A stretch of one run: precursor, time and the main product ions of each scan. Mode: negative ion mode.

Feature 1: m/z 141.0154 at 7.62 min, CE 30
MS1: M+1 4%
129.871=97
106.803=89
76.522=100

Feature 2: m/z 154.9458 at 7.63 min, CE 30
154.946=100
145.663=1
94.423=2
92.135=1
72.992=9

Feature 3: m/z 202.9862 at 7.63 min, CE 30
202.986=40
174.991=100
160.975=45
156.824=4
128.896=4

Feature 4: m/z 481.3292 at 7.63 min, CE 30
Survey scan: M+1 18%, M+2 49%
468.162=97
174.848=82
138.924=96
101.030=100

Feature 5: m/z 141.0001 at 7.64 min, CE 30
115.463=100
92.936=99
78.064=83

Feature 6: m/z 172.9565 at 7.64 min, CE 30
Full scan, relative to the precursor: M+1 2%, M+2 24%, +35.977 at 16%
172.956=18
154.946=100
76.968=2

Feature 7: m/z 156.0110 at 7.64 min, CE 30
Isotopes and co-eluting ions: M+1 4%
156.011=100
92.049=46
79.979=3
78.972=1

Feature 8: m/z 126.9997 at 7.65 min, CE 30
117.407=89
114.241=100
114.087=85
92.792=94
83.960=88

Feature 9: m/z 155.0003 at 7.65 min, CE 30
147.049=13
96.638=16
87.628=15
87.464=16
73.349=15
72.991=100

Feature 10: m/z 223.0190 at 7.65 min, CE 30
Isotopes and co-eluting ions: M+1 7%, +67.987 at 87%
141.052=2
141.015=100
99.005=4

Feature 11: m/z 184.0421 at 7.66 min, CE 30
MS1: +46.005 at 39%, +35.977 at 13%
184.042=100
166.032=10
129.984=1
94.979=3
76.968=4

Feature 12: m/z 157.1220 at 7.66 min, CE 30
157.122=100
113.925=63
98.938=13
96.975=3
93.052=4
89.023=4
75.007=11

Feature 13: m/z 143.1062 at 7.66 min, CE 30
143.106=100
96.067=43

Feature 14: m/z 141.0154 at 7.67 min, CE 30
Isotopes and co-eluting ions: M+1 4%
126.065=80
113.956=79
108.138=85
101.966=94
99.081=100
94.972=74
93.085=87
90.983=77
82.933=70
81.999=84
76.978=71
73.016=98
70.987=75
70.943=78

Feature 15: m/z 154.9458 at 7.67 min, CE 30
154.946=100
124.921=1
89.042=1
84.925=1
73.028=1
72.992=9

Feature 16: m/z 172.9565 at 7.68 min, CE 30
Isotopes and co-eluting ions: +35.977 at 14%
172.956=19
154.946=100

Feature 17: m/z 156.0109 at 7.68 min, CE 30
156.011=100
92.049=50
79.980=4
78.972=3

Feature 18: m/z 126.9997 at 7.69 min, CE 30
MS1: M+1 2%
71.303=100

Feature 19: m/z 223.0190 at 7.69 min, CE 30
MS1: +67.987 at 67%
142.712=2
141.015=100
99.599=2
99.005=3
73.839=2
71.307=2

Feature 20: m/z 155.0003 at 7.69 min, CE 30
94.912=11
72.992=100
70.828=12

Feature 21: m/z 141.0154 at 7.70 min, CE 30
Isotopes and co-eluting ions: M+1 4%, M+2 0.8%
135.231=97
98.414=100
94.423=93

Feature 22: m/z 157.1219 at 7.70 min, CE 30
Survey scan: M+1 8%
157.122=100
113.925=71
113.096=3
110.077=3
98.938=17
96.975=4
93.052=4
89.023=4
75.007=12

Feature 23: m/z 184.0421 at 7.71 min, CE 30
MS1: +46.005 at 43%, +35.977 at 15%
184.042=100
182.028=2
166.031=9
94.980=2
76.969=6
72.097=1

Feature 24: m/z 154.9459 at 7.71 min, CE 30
154.946=100
152.891=1
72.991=8

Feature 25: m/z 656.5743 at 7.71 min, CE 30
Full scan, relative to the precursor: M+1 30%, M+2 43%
623.111=95
368.243=100
215.123=85
83.988=72

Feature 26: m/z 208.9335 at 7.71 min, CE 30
166.983=8
141.017=9
127.000=100
94.978=9
75.962=6

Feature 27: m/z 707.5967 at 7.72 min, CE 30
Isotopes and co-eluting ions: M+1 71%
647.621=30
278.223=100
277.216=29
273.293=15
91.047=13

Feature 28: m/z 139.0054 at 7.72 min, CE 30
139.005=32
134.805=4
96.958=100
71.439=4

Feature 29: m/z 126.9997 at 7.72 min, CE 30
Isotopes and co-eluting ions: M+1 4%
102.774=100

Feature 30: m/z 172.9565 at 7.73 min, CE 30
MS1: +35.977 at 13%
172.956=20
154.946=100

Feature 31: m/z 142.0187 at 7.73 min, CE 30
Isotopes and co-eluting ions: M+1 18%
130.240=100
119.040=88

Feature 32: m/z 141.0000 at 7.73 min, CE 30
137.512=83
135.575=100
130.212=96
127.120=89
102.015=92
86.161=82
73.623=88

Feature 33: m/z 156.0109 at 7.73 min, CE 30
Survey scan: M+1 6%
156.011=100
92.049=48
79.980=2

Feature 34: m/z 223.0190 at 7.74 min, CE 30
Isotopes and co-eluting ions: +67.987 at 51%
141.015=100
116.971=2
99.005=2

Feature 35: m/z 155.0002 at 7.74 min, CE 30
132.549=16
101.217=17
72.991=100

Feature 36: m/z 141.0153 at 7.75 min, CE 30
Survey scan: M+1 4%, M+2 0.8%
119.075=98
111.251=94
87.778=75
83.551=98
71.598=100

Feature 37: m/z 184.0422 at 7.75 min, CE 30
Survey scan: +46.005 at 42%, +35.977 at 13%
184.042=100
182.026=2
166.031=11
164.179=1
153.165=1
94.979=2
76.968=5

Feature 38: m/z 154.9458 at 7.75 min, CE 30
154.946=100
103.995=1
94.979=1
72.991=7

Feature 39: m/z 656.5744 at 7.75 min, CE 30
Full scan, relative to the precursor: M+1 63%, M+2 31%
433.375=81
203.790=100
131.151=74
99.067=69
84.920=66

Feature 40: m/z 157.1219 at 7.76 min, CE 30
157.122=100
113.925=75
102.905=2
98.938=13
93.052=4
75.007=13

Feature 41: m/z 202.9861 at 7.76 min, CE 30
202.986=34
188.892=2
174.991=100
160.975=37
132.980=9

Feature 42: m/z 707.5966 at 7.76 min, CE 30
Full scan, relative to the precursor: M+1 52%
647.536=9
557.793=8
357.182=7
309.256=7
284.926=8
278.224=100
277.217=39
221.153=10
202.014=8
200.003=11
163.076=10

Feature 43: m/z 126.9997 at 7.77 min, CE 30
122.237=100
76.401=85

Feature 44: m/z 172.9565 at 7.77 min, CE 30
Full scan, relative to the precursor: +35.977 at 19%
172.956=21
154.946=100

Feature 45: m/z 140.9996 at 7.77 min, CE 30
81.312=91
75.399=100

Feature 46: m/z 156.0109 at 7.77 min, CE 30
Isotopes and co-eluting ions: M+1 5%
156.011=100
92.049=50
79.979=1
78.972=2

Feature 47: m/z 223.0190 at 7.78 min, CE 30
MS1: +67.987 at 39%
203.056=3
145.912=2
141.052=3
141.015=100

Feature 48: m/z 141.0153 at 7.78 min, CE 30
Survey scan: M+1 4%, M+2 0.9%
139.110=95
136.065=93
135.938=73
128.048=94
124.049=100
110.910=85
107.130=81
100.867=83
90.076=85
85.988=90
79.889=82
79.085=84
78.942=72
72.888=83

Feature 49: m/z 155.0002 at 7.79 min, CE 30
149.684=17
145.772=18
117.581=15
108.647=17
104.555=16
99.282=15
72.992=100
72.446=16
71.856=18

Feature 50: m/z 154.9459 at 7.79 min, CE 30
154.946=100
111.054=1
108.690=2
85.526=1
73.688=1
72.991=6
71.784=1

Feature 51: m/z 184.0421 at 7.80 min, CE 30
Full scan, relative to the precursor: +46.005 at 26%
184.042=100
182.026=2
166.031=10
151.953=1
94.979=2
76.968=7

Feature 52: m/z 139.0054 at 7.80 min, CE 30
139.005=32
96.959=100

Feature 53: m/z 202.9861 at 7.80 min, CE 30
202.986=42
174.991=100
160.975=50
132.980=12

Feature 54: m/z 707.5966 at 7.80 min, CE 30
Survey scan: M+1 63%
647.528=15
429.368=11
278.224=100
277.216=79
203.049=13
112.881=10
85.903=10

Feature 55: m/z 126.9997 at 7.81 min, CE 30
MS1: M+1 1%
98.640=91
86.504=86
78.936=100

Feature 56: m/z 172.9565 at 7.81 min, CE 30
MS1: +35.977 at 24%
172.956=20
154.946=100

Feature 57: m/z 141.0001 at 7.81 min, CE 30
129.459=95
90.491=87
83.158=100

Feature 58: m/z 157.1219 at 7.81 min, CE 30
157.122=100
113.925=79
113.096=4
98.938=16
97.065=2
96.975=2
93.053=11
89.023=4
75.007=16

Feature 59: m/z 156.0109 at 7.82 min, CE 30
156.011=100
92.049=46
79.980=3
78.972=2
71.081=1

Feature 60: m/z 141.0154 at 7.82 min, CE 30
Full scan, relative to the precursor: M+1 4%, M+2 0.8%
84.964=100
77.182=89
75.760=83

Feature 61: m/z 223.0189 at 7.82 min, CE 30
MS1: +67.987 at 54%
193.026=2
176.950=2
141.052=3
141.015=100
116.971=3
99.005=3

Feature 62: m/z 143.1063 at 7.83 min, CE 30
143.106=31
143.024=100

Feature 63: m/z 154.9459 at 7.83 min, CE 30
154.946=100
99.867=1
73.028=1
72.991=9

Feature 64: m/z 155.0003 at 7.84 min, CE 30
120.664=16
72.992=100
70.468=14

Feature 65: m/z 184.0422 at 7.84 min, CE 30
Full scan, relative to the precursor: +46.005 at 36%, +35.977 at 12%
184.042=100
166.032=9
94.979=3
79.978=1
76.968=5

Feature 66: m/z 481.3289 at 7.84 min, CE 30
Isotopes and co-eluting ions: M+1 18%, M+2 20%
391.233=100
241.803=67
214.174=51
126.934=51
118.974=59

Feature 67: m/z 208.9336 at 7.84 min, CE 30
191.054=10
141.016=8
127.000=100
73.015=7

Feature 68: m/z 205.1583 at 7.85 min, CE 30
205.159=100
162.892=2
156.077=2
70.963=1

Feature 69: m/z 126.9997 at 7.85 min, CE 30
85.787=100
80.276=82

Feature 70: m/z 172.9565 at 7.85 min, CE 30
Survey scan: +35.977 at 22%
172.956=22
154.946=100
76.968=2

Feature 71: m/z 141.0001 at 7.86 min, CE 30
131.796=100
115.518=97
108.110=91
95.930=79
76.372=89

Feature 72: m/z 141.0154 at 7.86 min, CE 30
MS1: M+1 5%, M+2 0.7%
141.017=94
137.979=100
137.151=96
130.840=83
124.996=82
116.954=92
113.142=86
109.903=96
97.909=93
96.037=90
95.069=97
89.970=94
89.011=91
76.983=99

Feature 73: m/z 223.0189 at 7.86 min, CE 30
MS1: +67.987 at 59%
201.214=3
141.015=100

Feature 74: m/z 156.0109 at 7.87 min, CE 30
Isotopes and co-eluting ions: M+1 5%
156.011=100
143.173=1
92.049=48
79.980=4
78.972=2

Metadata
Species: Homo sapiens
Mass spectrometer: Thermo Q Exactive Plus Orbitrap
Study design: Jejunal lumen fluid was sampled from one human subject at about 30 minute intervals over 8 hours. Metabolite profiles across time give insight into gastrointestinal function, with diet and acetaminophen intake recorded.
Method: CSH, negative mode
Time: time point 13
Material: jejunum lumen supernatant
Sample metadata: factor: Time point 13
Data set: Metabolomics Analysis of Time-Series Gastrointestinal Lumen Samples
